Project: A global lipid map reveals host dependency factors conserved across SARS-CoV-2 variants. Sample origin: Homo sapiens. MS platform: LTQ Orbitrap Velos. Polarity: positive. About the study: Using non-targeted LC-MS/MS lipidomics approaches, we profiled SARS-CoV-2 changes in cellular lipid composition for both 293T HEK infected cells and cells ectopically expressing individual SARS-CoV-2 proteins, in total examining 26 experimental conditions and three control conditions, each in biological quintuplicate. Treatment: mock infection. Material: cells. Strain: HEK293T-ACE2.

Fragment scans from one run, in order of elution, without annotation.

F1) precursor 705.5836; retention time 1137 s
[184.074, 100],
[185.078, 30],
[186.078, 13]

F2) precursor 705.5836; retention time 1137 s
[184.012, 100],
[185.031, 29],
[186.052, 14],
[687.583, 16]

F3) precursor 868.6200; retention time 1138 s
[258.014, 66],
[309.346, 27],
[352.274, 18],
[450.413, 15],
[542.333, 7],
[543.277, 12],
[593.507, 6],
[611.537, 100],
[669.574, 6],
[727.535, 23],
[736.843, 6],
[767.642, 27],
[793.685, 6],
[810.581, 14]

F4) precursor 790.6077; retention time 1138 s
[184.021, 53],
[524.517, 3],
[604.694, 4],
[605.687, 6],
[610.803, 3],
[617.648, 8],
[649.577, 14],
[731.965, 7],
[732.702, 100]

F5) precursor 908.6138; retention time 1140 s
[227.080, 100],
[255.221, 93],
[355.150, 21],
[611.748, 31],
[630.667, 19],
[701.541, 29],
[791.126, 73],
[793.191, 21],
[803.539, 21],
[808.529, 43],
[838.563, 26],
[849.845, 80],
[876.921, 20],
[891.039, 30]

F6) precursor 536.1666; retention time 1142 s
[91.058, 4],
[149.046, 43],
[167.056, 20],
[221.086, 9],
[223.065, 10],
[225.044, 4],
[239.096, 8],
[281.052, 41],
[299.063, 100],
[326.967, 4],
[341.019, 6],
[344.978, 21],
[359.030, 17],
[415.039, 41]

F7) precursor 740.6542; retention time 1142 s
[184.074, 100],
[185.078, 25],
[186.079, 10]

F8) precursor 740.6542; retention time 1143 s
[183.975, 100],
[184.995, 28],
[185.980, 10],
[599.514, 4],
[722.588, 17]

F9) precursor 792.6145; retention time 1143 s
[183.983, 100],
[185.096, 10],
[186.044, 5],
[311.358, 5],
[525.178, 6],
[537.619, 5],
[607.595, 7],
[609.576, 9],
[650.732, 21],
[651.617, 47],
[733.564, 51],
[734.692, 96],
[743.615, 5],
[755.572, 5]

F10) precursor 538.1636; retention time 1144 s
[149.046, 66],
[151.042, 18],
[167.056, 33],
[281.052, 32],
[282.052, 16],
[283.050, 39],
[299.063, 78],
[300.064, 39],
[301.061, 100],
[344.977, 12],
[346.976, 33],
[361.028, 22],
[416.039, 11],
[417.037, 61]

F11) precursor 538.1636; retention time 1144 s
[281.047, 11],
[282.043, 5],
[283.030, 15],
[504.281, 4],
[505.119, 43],
[521.031, 100]

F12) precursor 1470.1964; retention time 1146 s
[732.488, 86],
[733.319, 4],
[737.504, 4],
[738.654, 67],
[746.564, 8],
[752.714, 5],
[914.270, 5],
[915.548, 100],
[916.323, 4]

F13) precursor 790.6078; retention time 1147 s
[184.104, 23],
[524.627, 7],
[605.569, 42],
[649.661, 51],
[651.021, 4],
[731.686, 11],
[732.594, 100]

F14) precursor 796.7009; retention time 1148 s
[184.015, 71],
[361.297, 9],
[451.102, 3],
[479.514, 3],
[499.284, 5],
[523.634, 4],
[613.441, 4],
[630.593, 7],
[662.842, 5],
[663.461, 4],
[737.490, 100],
[738.449, 23]

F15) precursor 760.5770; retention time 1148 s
[184.074, 100],
[185.078, 23],
[186.079, 9],
[577.566, 16],
[701.558, 9]

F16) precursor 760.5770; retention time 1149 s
[183.987, 74],
[184.999, 18],
[185.990, 6],
[577.547, 3],
[701.536, 100]

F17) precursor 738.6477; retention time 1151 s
[184.028, 100],
[185.026, 16],
[721.705, 16]

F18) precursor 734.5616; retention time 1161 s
[184.045, 100],
[185.040, 29],
[186.061, 12]

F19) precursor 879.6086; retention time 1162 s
[255.066, 11],
[265.064, 35],
[284.317, 19],
[476.436, 45],
[570.490, 34],
[605.775, 23],
[622.560, 22],
[627.617, 32],
[628.460, 21],
[730.620, 100],
[733.647, 58],
[734.622, 56],
[798.582, 18],
[862.442, 44]

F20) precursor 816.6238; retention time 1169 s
[631.564, 100],
[675.622, 8],
[758.079, 14],
[758.708, 85]

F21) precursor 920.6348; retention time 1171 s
[295.099, 4],
[314.816, 4],
[316.031, 96],
[605.572, 100],
[606.594, 36],
[663.607, 5],
[761.644, 10],
[902.532, 3]

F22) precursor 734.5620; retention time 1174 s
[184.015, 100],
[184.993, 25],
[186.013, 11]

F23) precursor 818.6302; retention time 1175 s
[183.996, 70],
[577.744, 7],
[605.625, 7],
[631.759, 36],
[632.681, 28],
[633.543, 100],
[634.331, 8],
[635.506, 13],
[677.639, 21],
[696.807, 7],
[759.657, 44],
[760.665, 59],
[799.741, 9],
[800.737, 15]

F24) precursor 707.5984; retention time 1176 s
[184.074, 100],
[185.078, 27],
[186.079, 11]

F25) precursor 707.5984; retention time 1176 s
[184.058, 100],
[185.038, 34],
[186.011, 15],
[689.713, 8]

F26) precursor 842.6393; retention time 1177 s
[184.093, 100],
[237.992, 15],
[459.256, 6],
[558.256, 9],
[560.256, 9],
[656.547, 6],
[657.587, 38],
[701.460, 35],
[748.583, 7],
[782.547, 11],
[783.538, 46],
[784.482, 16],
[810.627, 13],
[824.643, 8]

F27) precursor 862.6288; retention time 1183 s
[122.860, 6],
[138.033, 6],
[140.172, 6],
[162.838, 6],
[184.074, 100],
[185.078, 12],
[325.154, 6],
[365.360, 7],
[476.014, 6],
[489.912, 6],
[605.550, 17],
[615.118, 6],
[847.334, 6],
[848.011, 6]

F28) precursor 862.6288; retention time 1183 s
[207.950, 4],
[209.208, 4],
[258.044, 31],
[386.342, 4],
[605.501, 100],
[606.577, 14],
[645.445, 3],
[760.760, 3],
[761.659, 31],
[780.818, 3],
[853.310, 6]

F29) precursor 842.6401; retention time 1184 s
[183.978, 64],
[237.999, 25],
[558.342, 68],
[560.190, 53],
[657.603, 100],
[659.627, 17],
[701.640, 80],
[728.446, 20],
[741.490, 32],
[748.583, 14],
[783.610, 64],
[784.610, 26],
[810.567, 39],
[824.584, 19]

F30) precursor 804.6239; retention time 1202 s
[605.574, 4],
[619.646, 40],
[631.623, 33],
[663.553, 35],
[684.147, 4],
[745.626, 7],
[746.704, 100],
[761.493, 7],
[787.129, 3],
[787.969, 8]

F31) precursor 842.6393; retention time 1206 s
[184.062, 9],
[238.031, 5],
[271.304, 4],
[283.694, 9],
[343.761, 4],
[578.804, 5],
[657.615, 100],
[663.865, 6],
[680.014, 5],
[701.697, 52],
[744.663, 5],
[782.969, 14],
[783.605, 65],
[784.608, 6]

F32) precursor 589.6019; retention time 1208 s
[189.102, 4],
[251.236, 4],
[260.310, 4],
[307.363, 14],
[339.356, 4],
[410.076, 3],
[422.319, 6],
[429.209, 5],
[469.395, 7],
[513.562, 58],
[514.418, 4],
[531.481, 100],
[533.389, 4],
[548.481, 5]

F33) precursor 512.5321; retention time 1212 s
[242.250, 3],
[258.307, 12],
[270.307, 100],
[288.318, 25],
[494.523, 4],
[512.533, 14]

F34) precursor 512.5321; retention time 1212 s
[269.324, 3],
[270.337, 100],
[271.335, 43],
[289.343, 40],
[482.673, 12],
[483.677, 3],
[494.001, 10]

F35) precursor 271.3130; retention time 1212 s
[67.037, 7],
[82.090, 100],
[93.020, 24],
[95.008, 19],
[107.146, 16],
[109.101, 13],
[121.135, 38],
[135.162, 35],
[149.040, 33],
[226.058, 11],
[228.246, 27],
[229.110, 7],
[253.218, 13],
[254.212, 56]

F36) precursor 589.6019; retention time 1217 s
[145.001, 3],
[181.136, 3],
[217.019, 9],
[279.265, 7],
[307.329, 3],
[422.413, 9],
[492.652, 8],
[513.486, 41],
[528.671, 5],
[531.671, 100],
[533.015, 5],
[571.743, 14]

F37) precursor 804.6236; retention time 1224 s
[184.062, 9],
[605.662, 7],
[619.575, 100],
[631.630, 7],
[663.613, 40],
[746.664, 29],
[761.438, 15]

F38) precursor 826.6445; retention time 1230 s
[238.066, 9],
[343.160, 9],
[544.241, 11],
[603.629, 28],
[619.533, 12],
[627.635, 17],
[641.647, 23],
[711.446, 12],
[725.753, 12],
[768.052, 29],
[768.710, 100],
[794.573, 36],
[795.607, 30],
[808.659, 21]

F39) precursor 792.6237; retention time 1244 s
[184.035, 23],
[605.520, 5],
[606.569, 8],
[607.589, 46],
[612.767, 3],
[651.582, 100],
[733.705, 12],
[734.614, 61]

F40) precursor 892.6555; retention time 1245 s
[213.139, 9],
[356.691, 16],
[403.138, 13],
[513.521, 17],
[589.209, 11],
[611.603, 13],
[627.645, 9],
[668.913, 9],
[707.811, 17],
[756.466, 100],
[760.723, 11],
[761.610, 41],
[812.540, 14],
[875.795, 18]

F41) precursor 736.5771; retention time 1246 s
[184.041, 100],
[185.023, 27],
[186.052, 11]

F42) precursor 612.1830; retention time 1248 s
[149.046, 21],
[221.085, 25],
[239.096, 22],
[285.011, 23],
[286.011, 12],
[287.008, 18],
[299.063, 19],
[300.064, 11],
[301.061, 18],
[355.071, 63],
[356.072, 49],
[357.069, 100],
[402.984, 13],
[417.037, 15]

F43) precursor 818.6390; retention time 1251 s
[184.009, 30],
[578.357, 5],
[677.573, 41],
[760.530, 100]

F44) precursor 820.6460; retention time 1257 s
[184.020, 47],
[185.001, 9],
[272.183, 7],
[505.333, 3],
[635.624, 5],
[678.679, 4],
[679.698, 5],
[761.557, 25],
[762.616, 100],
[780.595, 4],
[782.630, 17],
[803.500, 10]

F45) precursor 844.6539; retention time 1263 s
[184.093, 100],
[275.058, 22],
[478.519, 10],
[499.427, 18],
[505.374, 9],
[578.288, 10],
[588.806, 9],
[659.662, 81],
[660.301, 13],
[703.673, 87],
[761.673, 10],
[784.581, 53],
[786.706, 18],
[826.898, 20]

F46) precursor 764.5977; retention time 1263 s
[184.074, 100],
[185.078, 49],
[186.078, 49],
[187.082, 12]

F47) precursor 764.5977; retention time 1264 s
[183.968, 100],
[184.986, 40],
[185.981, 45],
[186.988, 7],
[623.615, 7],
[721.507, 6]

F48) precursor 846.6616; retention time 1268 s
[184.045, 84],
[277.140, 22],
[475.400, 15],
[590.422, 11],
[603.578, 10],
[660.714, 42],
[661.594, 92],
[705.671, 44],
[775.631, 11],
[786.599, 21],
[787.656, 100],
[808.702, 90],
[809.669, 36],
[828.609, 10]

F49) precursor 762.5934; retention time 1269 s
[184.036, 100],
[185.016, 24],
[186.037, 9],
[378.273, 19],
[385.247, 9],
[744.606, 4]

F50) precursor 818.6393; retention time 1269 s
[95.086, 4],
[184.074, 100],
[504.347, 7],
[506.362, 4],
[633.582, 11],
[677.553, 13]

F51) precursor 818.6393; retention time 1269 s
[183.993, 7],
[504.443, 5],
[633.600, 100],
[675.936, 7],
[676.976, 11],
[677.581, 61],
[759.523, 5],
[760.571, 22]

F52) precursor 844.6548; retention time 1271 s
[234.994, 5],
[479.476, 6],
[506.402, 8],
[579.148, 4],
[659.537, 100],
[660.423, 7],
[703.497, 15],
[784.580, 4],
[786.551, 22],
[824.526, 9]

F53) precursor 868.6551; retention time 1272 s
[464.500, 8],
[504.460, 100],
[530.376, 7],
[586.603, 36],
[625.673, 12],
[629.220, 7],
[683.728, 24],
[688.460, 8],
[751.791, 8],
[765.739, 6],
[808.701, 56],
[809.740, 75],
[810.857, 17],
[849.987, 8]

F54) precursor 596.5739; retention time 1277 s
[133.871, 23],
[135.178, 23],
[172.130, 23],
[201.842, 25],
[251.220, 35],
[376.191, 24],
[376.323, 100],
[424.284, 24],
[443.504, 25],
[448.222, 23],
[484.179, 27],
[508.132, 26],
[578.500, 25],
[583.409, 23]

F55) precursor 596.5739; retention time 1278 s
[130.890, 11],
[314.159, 8],
[340.399, 10],
[376.449, 100],
[429.275, 18],
[430.334, 10],
[463.347, 6],
[476.560, 7],
[520.644, 15],
[537.468, 7],
[538.480, 36],
[578.433, 48],
[579.474, 48],
[587.613, 6]

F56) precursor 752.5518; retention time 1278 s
[359.249, 16],
[360.264, 31],
[361.243, 19],
[392.267, 66],
[393.284, 100],
[394.265, 55],
[611.550, 18],
[733.740, 4],
[734.568, 34]

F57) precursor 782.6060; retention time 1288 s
[183.980, 100],
[599.513, 14],
[627.534, 15],
[641.558, 26],
[723.465, 63],
[739.516, 15]

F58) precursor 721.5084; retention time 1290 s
[184.095, 44],
[185.071, 12],
[265.088, 12],
[281.302, 11],
[282.237, 9],
[538.638, 13],
[579.636, 9],
[580.483, 16],
[581.538, 44],
[607.358, 9],
[661.310, 8],
[663.348, 100],
[664.601, 12],
[705.388, 62]

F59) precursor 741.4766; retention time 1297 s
[361.356, 11],
[364.364, 12],
[378.339, 34],
[379.401, 30],
[380.347, 41],
[381.402, 18],
[570.715, 10],
[599.822, 15],
[600.693, 52],
[681.612, 17],
[682.661, 25],
[697.715, 27],
[698.548, 100],
[723.679, 16]

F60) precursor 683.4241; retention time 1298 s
[453.241, 4],
[479.282, 4],
[557.320, 24],
[579.648, 100],
[605.399, 29]

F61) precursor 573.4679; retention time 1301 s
[223.243, 26],
[237.166, 31],
[289.181, 39],
[311.228, 49],
[319.377, 25],
[337.309, 81],
[371.103, 48],
[406.483, 62],
[481.576, 47],
[499.445, 43],
[516.450, 33],
[554.591, 34],
[555.434, 100],
[556.541, 51]

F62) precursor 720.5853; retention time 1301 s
[183.988, 100],
[185.000, 24],
[185.988, 11],
[479.326, 5],
[480.313, 5]

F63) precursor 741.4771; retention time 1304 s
[599.680, 6],
[600.580, 55],
[681.508, 100],
[682.519, 92],
[698.257, 4]

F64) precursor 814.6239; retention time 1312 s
[183.970, 100],
[184.975, 19],
[186.090, 5],
[367.126, 5],
[771.500, 11]

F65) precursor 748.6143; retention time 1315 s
[184.024, 100],
[185.041, 26],
[186.008, 7],
[705.557, 14]

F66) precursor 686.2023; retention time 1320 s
[149.046, 45],
[221.085, 41],
[225.044, 44],
[239.096, 38],
[285.011, 23],
[341.019, 32],
[343.017, 33],
[355.072, 53],
[356.072, 34],
[357.070, 58],
[359.030, 95],
[360.031, 52],
[361.028, 100],
[431.089, 45]

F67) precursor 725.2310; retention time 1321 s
[162.931, 20],
[186.024, 32],
[311.373, 63],
[364.402, 100],
[365.318, 55],
[530.298, 28],
[544.380, 19],
[563.633, 21],
[657.528, 19],
[681.655, 27],
[682.664, 42],
[706.626, 21],
[707.672, 26],
[708.694, 27]

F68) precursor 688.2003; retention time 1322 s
[149.045, 32],
[221.085, 23],
[225.044, 28],
[343.017, 32],
[357.069, 60],
[358.069, 24],
[359.029, 31],
[359.067, 23],
[360.030, 38],
[361.028, 100],
[362.028, 46],
[363.025, 47],
[431.088, 32],
[433.086, 29]

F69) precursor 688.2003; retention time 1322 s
[341.962, 6],
[342.958, 22],
[343.931, 8],
[345.025, 8],
[355.090, 7],
[356.020, 7],
[357.024, 18],
[358.039, 8],
[359.080, 14],
[429.069, 21],
[430.073, 30],
[431.065, 100],
[432.044, 71],
[433.038, 95]

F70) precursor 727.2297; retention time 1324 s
[336.217, 5],
[363.325, 29],
[364.277, 100],
[365.318, 46],
[392.334, 12],
[393.310, 10],
[445.181, 3],
[586.554, 4],
[708.697, 9],
[709.690, 29]

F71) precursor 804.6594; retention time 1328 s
[184.092, 9],
[390.357, 100],
[415.353, 30],
[420.397, 13],
[464.420, 11],
[492.566, 10],
[498.047, 10],
[619.521, 44],
[663.580, 57],
[746.607, 15],
[774.479, 18],
[775.556, 15],
[782.626, 9],
[786.846, 30]

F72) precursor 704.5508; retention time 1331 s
[95.086, 4],
[109.101, 4],
[121.102, 5],
[266.285, 11],
[267.288, 11],
[268.293, 5],
[312.262, 4],
[339.290, 66],
[340.294, 100],
[341.297, 70],
[364.262, 10],
[365.265, 13],
[366.269, 8],
[563.540, 4]

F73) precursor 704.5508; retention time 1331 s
[339.347, 19],
[340.348, 36],
[341.342, 21],
[364.321, 67],
[365.325, 100],
[366.306, 56],
[391.340, 4],
[392.325, 6],
[393.357, 7],
[394.427, 5],
[563.573, 8],
[686.643, 35]

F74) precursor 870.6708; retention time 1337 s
[279.951, 11],
[283.302, 15],
[284.271, 14],
[293.999, 16],
[464.410, 19],
[478.348, 10],
[583.416, 11],
[685.710, 42],
[810.486, 15],
[811.661, 95],
[812.606, 21],
[851.931, 20],
[852.895, 12],
[870.669, 100]

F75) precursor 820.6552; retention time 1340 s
[184.062, 13],
[565.145, 3],
[635.678, 11],
[679.584, 13],
[761.492, 16],
[762.625, 100]

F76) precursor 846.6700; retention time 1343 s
[184.021, 100],
[508.483, 6],
[578.360, 20],
[661.606, 29],
[705.672, 4],
[788.857, 3]

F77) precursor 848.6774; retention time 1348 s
[184.026, 84],
[323.220, 15],
[605.578, 11],
[639.594, 12],
[661.824, 10],
[662.746, 20],
[663.823, 100],
[697.697, 10],
[707.643, 82],
[788.434, 12],
[789.733, 56],
[810.558, 34],
[811.690, 15],
[831.587, 22]

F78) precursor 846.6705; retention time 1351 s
[184.010, 19],
[318.203, 4],
[369.283, 5],
[661.699, 100],
[705.637, 33],
[787.434, 14],
[788.752, 50]

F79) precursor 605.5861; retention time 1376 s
[247.144, 6],
[265.081, 23],
[267.266, 12],
[299.195, 59],
[321.226, 4],
[341.278, 35],
[346.282, 49],
[369.355, 14],
[569.524, 6],
[570.532, 100],
[588.406, 62]

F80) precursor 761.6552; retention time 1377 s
[184.016, 100],
[281.016, 30],
[282.030, 25],
[283.027, 21],
[283.967, 9],
[429.122, 8],
[430.083, 12],
[431.061, 17],
[432.055, 15],
[503.105, 7],
[504.121, 18],
[505.124, 23],
[506.098, 32],
[743.738, 8]

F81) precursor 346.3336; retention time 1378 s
[93.110, 4],
[98.123, 4],
[107.130, 3],
[109.142, 5],
[111.149, 5],
[121.144, 11],
[135.081, 16],
[136.175, 4],
[149.101, 10],
[253.287, 5],
[254.291, 53],
[271.340, 15],
[272.304, 100],
[328.327, 3]

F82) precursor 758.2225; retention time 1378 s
[149.045, 51],
[167.056, 22],
[221.085, 29],
[225.044, 31],
[239.096, 27],
[281.052, 41],
[285.011, 13],
[299.063, 100],
[341.019, 27],
[344.978, 17],
[355.071, 44],
[359.030, 78],
[415.038, 52],
[429.091, 17]

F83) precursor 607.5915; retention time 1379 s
[299.207, 20],
[300.243, 40],
[301.194, 23],
[346.337, 21],
[347.301, 29],
[348.375, 26],
[551.352, 16],
[570.626, 4],
[571.863, 13],
[572.559, 81],
[589.543, 9],
[590.540, 100]

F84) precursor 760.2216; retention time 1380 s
[149.045, 76],
[221.085, 35],
[225.044, 36],
[239.096, 37],
[281.052, 39],
[299.063, 100],
[300.063, 38],
[301.061, 57],
[355.071, 33],
[357.070, 31],
[359.030, 64],
[360.030, 35],
[361.027, 59],
[417.036, 47]

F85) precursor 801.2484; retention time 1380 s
[184.018, 100],
[185.014, 16],
[782.641, 16],
[783.873, 6]

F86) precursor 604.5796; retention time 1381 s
[299.269, 73],
[345.351, 67],
[568.661, 6],
[569.599, 100],
[570.229, 5],
[586.928, 9],
[587.590, 81]

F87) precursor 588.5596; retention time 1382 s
[225.177, 21],
[243.219, 14],
[271.281, 3],
[272.274, 11],
[290.292, 10],
[299.261, 59],
[300.273, 7],
[345.386, 11],
[346.372, 73],
[568.580, 4],
[569.601, 22],
[570.577, 100]

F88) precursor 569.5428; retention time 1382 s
[123.130, 9],
[135.045, 12],
[137.116, 6],
[157.204, 4],
[171.222, 4],
[207.097, 6],
[225.207, 58],
[253.279, 25],
[271.266, 100],
[283.314, 3],
[299.238, 13],
[327.326, 27],
[495.565, 10],
[513.662, 4]

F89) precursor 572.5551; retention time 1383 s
[135.054, 11],
[225.163, 45],
[226.162, 42],
[227.182, 13],
[254.176, 21],
[255.248, 29],
[272.260, 87],
[273.222, 100],
[274.242, 31],
[299.269, 14],
[300.236, 14],
[328.338, 15],
[329.282, 18],
[498.580, 10]

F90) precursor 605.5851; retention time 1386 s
[299.287, 49],
[570.614, 10],
[571.602, 100],
[572.222, 5],
[588.621, 18],
[589.601, 71]

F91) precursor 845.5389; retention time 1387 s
[184.057, 16],
[185.168, 9],
[491.450, 12],
[553.368, 11],
[659.663, 15],
[660.618, 100],
[744.988, 18],
[761.545, 12],
[785.524, 87],
[786.566, 34],
[787.538, 16],
[788.500, 14],
[819.193, 14],
[827.478, 10]
